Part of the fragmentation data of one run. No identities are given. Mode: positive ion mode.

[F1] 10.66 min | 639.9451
133.0849|99;144.0772|30;166.0878|31;177.1101|100;188.1050|44;210.1163|19;232.1281|16;333.1851|17;377.2193|19;419.2214|20;469.3441|22

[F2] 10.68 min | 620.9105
133.0833|8;144.0740|6;166.0880|5;177.1131|5;221.1326|3;232.1271|7;333.1840|4;377.2172|4;422.2393|4;569.3156|4;613.3428|4;620.9100|100

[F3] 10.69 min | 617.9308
133.0854|72;134.0902|25;144.0755|100;166.0870|46;177.1089|87;188.0982|24;210.1152|19;221.1330|29;333.1830|47;377.2053|36;443.2897|18;499.3606|20;569.3201|23;615.4401|64

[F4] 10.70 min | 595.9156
133.0861|95;144.0746|100;166.0897|41;177.1102|57;188.1031|28;221.1344|40;333.1917|25;377.2065|31;421.2481|43

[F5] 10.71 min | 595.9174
133.0847|43;144.0759|100;166.0888|52;177.1111|97;188.1010|46;210.1140|38;333.1872|45;377.2115|54;421.2361|40;525.2871|22

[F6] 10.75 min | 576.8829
133.0901|14;144.0750|13;175.0982|12;177.1084|13;188.0977|14;377.2051|17;570.3250|16;576.8808|100

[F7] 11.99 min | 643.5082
283.2588|13;284.2650|9;640.5876|3;641.5008|6;643.5110|100

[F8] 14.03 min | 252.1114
130.0633|6;132.0800|9;133.0881|9;134.0961|22;135.0993|7;144.0787|9;146.0949|15;158.0950|14;159.1035|7;160.1090|20;176.1409|100;177.1431|12;184.0482|8;252.1120|56

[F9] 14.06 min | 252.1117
119.0719|8;120.0783|7;132.0793|10;133.0864|20;134.0946|22;145.0867|7;146.0936|22;158.0925|12;160.1099|28;176.1400|100;177.1440|13;184.0493|13;212.0778|7;252.1111|78

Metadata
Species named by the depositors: Homo sapiens
Mass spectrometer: maXis
Material: child mattress dust
Health: no asthma
Study: Mattress Dust
Keywords: asthma
Repository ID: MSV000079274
